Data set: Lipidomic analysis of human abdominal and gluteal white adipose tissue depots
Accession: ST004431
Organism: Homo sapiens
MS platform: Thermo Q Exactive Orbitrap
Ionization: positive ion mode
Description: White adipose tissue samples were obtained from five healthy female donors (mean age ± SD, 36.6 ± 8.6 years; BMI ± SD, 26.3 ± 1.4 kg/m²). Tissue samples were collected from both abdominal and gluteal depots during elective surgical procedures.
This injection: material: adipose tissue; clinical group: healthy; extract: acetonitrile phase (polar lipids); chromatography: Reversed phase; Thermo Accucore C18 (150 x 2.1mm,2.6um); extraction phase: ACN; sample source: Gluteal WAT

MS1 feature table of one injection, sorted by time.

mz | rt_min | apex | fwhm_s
470.334 | 15.05 | 4.9e4 | 41
340.394 | 15.05 | 4.7e4 | 38
747.610 | 15.05 | 4.5e4 | 19
638.657 | 15.10 | 4.1e5 | 16
631.555 | 15.10 | 9.4e4 | 11
836.734 | 15.10 | 5.5e4 | 33
541.452 | 15.10 | 5.1e4 | 30
402.359 | 15.10 | 4.8e4 | 22
661.540 | 15.14 | 1.3e5 | 33
657.587 | 15.14 | 9.0e4 | 59
959.643 | 15.14 | 8.3e4 | 16
682.365 | 15.14 | 5.2e4 | 25
453.863 | 15.14 | 5.0e4 | 27
891.656 | 15.19 | 1.6e5 | 22
852.687 | 15.19 | 6.6e4 | 24
306.243 | 15.19 | 5.0e4 | 76
665.553 | 15.23 | 1.2e5 | 11
261.093 | 15.23 | 6.1e4 | 385
619.529 | 15.28 | 2.0e5 | 16
656.584 | 15.28 | 2.0e5 | 68
798.684 | 15.28 | 1.3e5 | 11
614.574 | 15.28 | 8.3e4 | 13
494.831 | 15.28 | 6.0e4 | 210
385.179 | 15.32 | 1.1e5 | 1025
687.555 | 15.32 | 8.9e4 | 41
286.959 | 15.32 | 5.2e4 | 33
291.195 | 15.32 | 4.6e4 | 134
841.720 | 15.37 | 1.3e5 | 33
648.630 | 15.37 | 1.2e5 | 24
708.615 | 15.37 | 9.9e4 | 25
272.945 | 15.41 | 1.2e5 | 573
713.571 | 15.41 | 8.5e4 | 24
479.108 | 15.41 | 5.6e4 | 169
682.600 | 15.50 | 1.3e5 | 60
640.835 | 15.50 | 4.8e4 | 35
537.573 | 15.55 | 1.7e5 | 13
532.883 | 15.55 | 4.8e4 | 16
571.932 | 15.55 | 4.8e4 | 16
553.461 | 15.60 | 7.0e4 | 357
483.648 | 15.60 | 6.3e4 | 81
626.538 | 15.60 | 5.0e4 | 59
287.222 | 15.60 | 4.7e4 | 22
576.537 | 15.64 | 4.6e4 | 27
746.566 | 15.68 | 5.4e4 | 27
836.734 | 15.68 | 5.2e4 | 16
453.167 | 15.68 | 4.7e4 | 30
481.285 | 15.68 | 4.7e4 | 43
787.540 | 15.73 | 3.8e5 | 13
782.585 | 15.73 | 3.6e5 | 13
476.309 | 15.73 | 4.9e4 | 89
648.631 | 15.78 | 1.2e5 | 13
692.657 | 15.78 | 9.3e4 | 11
659.516 | 15.78 | 4.4e4 | 40
905.671 | 15.82 | 2.4e5 | 24
644.597 | 15.82 | 1.2e5 | 11
973.659 | 15.82 | 1.1e5 | 21
622.615 | 15.82 | 1.1e5 | 13
895.642 | 15.82 | 5.4e4 | 16
370.296 | 15.82 | 5.1e4 | 130
341.269 | 15.82 | 4.8e4 | 21
1041.647 | 15.86 | 5.3e4 | 13
363.229 | 15.86 | 4.9e4 | 56
627.238 | 15.86 | 4.8e4 | 19
812.701 | 15.91 | 1.8e5 | 13
834.681 | 15.91 | 1.4e5 | 11
333.335 | 15.91 | 5.2e4 | 21
314.278 | 15.91 | 5.0e4 | 21
553.392 | 15.91 | 4.7e4 | 30
426.219 | 15.95 | 5.0e4 | 32
541.451 | 15.95 | 4.9e4 | 16
601.524 | 16.00 | 5.5e4 | 38
255.196 | 16.09 | 5.2e4 | 40
402.359 | 16.09 | 4.8e4 | 46
746.567 | 16.09 | 4.7e4 | 11
851.699 | 16.13 | 5.8e4 | 41
829.718 | 16.17 | 4.9e5 | 49
283.227 | 16.17 | 5.7e4 | 130
880.761 | 16.17 | 5.4e4 | 32
270.215 | 16.17 | 5.4e4 | 111
427.246 | 16.17 | 5.3e4 | 40
980.281 | 16.22 | 4.1e5 | 13
721.613 | 16.22 | 4.1e5 | 11
743.595 | 16.22 | 2.4e5 | 11
526.363 | 16.22 | 5.4e4 | 30
582.864 | 16.31 | 4.7e4 | 51
492.886 | 16.31 | 4.6e4 | 43
375.323 | 16.31 | 4.1e4 | 27
270.316 | 16.35 | 4.9e4 | 62
415.107 | 16.35 | 4.7e4 | 24
504.321 | 16.35 | 4.5e4 | 35
823.759 | 16.45 | 4.7e4 | 22
684.615 | 16.49 | 1.4e5 | 41
689.571 | 16.49 | 1.1e5 | 35
862.752 | 16.49 | 4.6e4 | 41
741.602 | 16.54 | 1.5e5 | 27
313.098 | 16.54 | 4.1e4 | 16
736.647 | 16.58 | 1.7e5 | 27
562.820 | 16.58 | 4.8e4 | 38
271.189 | 16.58 | 4.8e4 | 35
916.799 | 16.58 | 4.3e4 | 16
710.631 | 16.63 | 1.6e5 | 38
715.587 | 16.63 | 1.3e5 | 35
481.285 | 16.63 | 4.9e4 | 19
647.560 | 16.67 | 1.3e5 | 16
895.739 | 16.67 | 7.0e4 | 32
793.633 | 16.67 | 6.6e4 | 13
299.222 | 16.67 | 5.0e4 | 132
335.221 | 16.67 | 4.1e4 | 19
890.783 | 16.72 | 8.3e4 | 172
541.452 | 16.72 | 5.7e4 | 126
426.219 | 16.72 | 5.1e4 | 35
762.662 | 16.76 | 1.0e5 | 30
767.618 | 16.76 | 7.8e4 | 33
703.581 | 16.76 | 5.5e4 | 46
619.353 | 16.81 | 4.5e4 | 22
307.191 | 16.81 | 4.0e4 | 27
601.524 | 16.85 | 4.4e4 | 64
298.246 | 16.85 | 4.1e4 | 22
593.945 | 16.90 | 5.7e4 | 73
314.278 | 16.90 | 5.7e4 | 24
391.342 | 16.90 | 4.3e4 | 19
565.604 | 16.94 | 2.0e5 | 13
587.586 | 16.94 | 7.9e4 | 13
906.828 | 16.94 | 6.6e4 | 51
396.908 | 16.94 | 5.6e4 | 91
333.335 | 16.94 | 5.0e4 | 51
315.179 | 16.94 | 4.7e4 | 38
742.576 | 16.94 | 4.5e4 | 19
375.323 | 16.99 | 4.7e4 | 24
263.165 | 16.99 | 4.2e4 | 22
650.646 | 17.03 | 1.1e5 | 13
880.761 | 17.03 | 5.4e4 | 29
363.229 | 17.03 | 4.7e4 | 54
627.239 | 17.03 | 4.6e4 | 54
282.280 | 17.03 | 4.5e4 | 99
1054.300 | 17.08 | 4.1e5 | 11
737.575 | 17.08 | 2.0e5 | 11
732.618 | 17.08 | 1.6e5 | 13
672.628 | 17.08 | 9.2e4 | 11
654.569 | 17.08 | 5.4e4 | 65
729.602 | 17.08 | 5.3e4 | 24
283.227 | 17.08 | 4.7e4 | 45
724.646 | 17.12 | 6.1e4 | 38
698.630 | 17.12 | 5.7e4 | 40
893.801 | 17.12 | 5.0e4 | 67
269.175 | 17.12 | 4.3e4 | 53
755.620 | 17.12 | 4.1e4 | 13
295.213 | 17.16 | 5.6e4 | 115
773.548 | 17.16 | 5.2e4 | 86
478.179 | 17.16 | 4.8e4 | 21
476.308 | 17.16 | 4.7e4 | 16
476.907 | 17.16 | 4.5e4 | 32
538.540 | 17.16 | 4.4e4 | 27
385.874 | 17.16 | 4.2e4 | 21
744.655 | 17.21 | 9.4e4 | 11
372.167 | 17.21 | 5.4e4 | 218
337.217 | 17.21 | 4.8e4 | 53
255.979 | 17.21 | 4.8e4 | 51
845.802 | 17.21 | 4.4e4 | 43
267.159 | 17.25 | 4.8e4 | 62
635.881 | 17.25 | 4.2e4 | 16
357.148 | 17.30 | 3.1e5 | 980
843.738 | 17.30 | 5.3e4 | 16
298.246 | 17.30 | 4.6e4 | 16
575.127 | 17.30 | 4.4e4 | 54
659.484 | 17.34 | 6.1e4 | 155
370.296 | 17.34 | 5.5e4 | 11
255.196 | 17.39 | 4.4e4 | 37
366.110 | 17.39 | 4.3e4 | 21
356.910 | 17.43 | 5.3e4 | 35
409.273 | 17.43 | 5.0e4 | 62
626.537 | 17.43 | 4.8e4 | 75
578.375 | 17.43 | 4.5e4 | 24
341.233 | 17.43 | 4.3e4 | 19
738.662 | 17.47 | 2.5e5 | 29
743.618 | 17.47 | 2.1e5 | 29
895.739 | 17.47 | 5.1e4 | 19
790.694 | 17.52 | 2.8e5 | 35
795.649 | 17.52 | 2.4e5 | 32
363.229 | 17.52 | 4.3e4 | 19
483.982 | 17.52 | 4.0e4 | 13
470.334 | 17.56 | 5.7e4 | 193
688.523 | 17.56 | 5.5e4 | 134
615.959 | 17.56 | 4.5e4 | 24
764.678 | 17.61 | 3.1e5 | 32
769.633 | 17.61 | 2.8e5 | 32
712.646 | 17.61 | 2.0e5 | 24
717.602 | 17.61 | 1.6e5 | 24
818.719 | 17.61 | 6.0e4 | 24
878.744 | 17.61 | 4.3e4 | 13
821.665 | 17.65 | 2.0e5 | 30
314.278 | 17.65 | 4.7e4 | 13
670.564 | 17.65 | 4.5e4 | 27
425.135 | 17.70 | 1.7e5 | 916
575.849 | 17.70 | 4.9e4 | 59
335.221 | 17.70 | 4.3e4 | 32
842.726 | 17.74 | 1.2e5 | 24
847.681 | 17.74 | 1.1e5 | 24
270.215 | 17.74 | 5.6e4 | 179
427.246 | 17.74 | 5.6e4 | 190
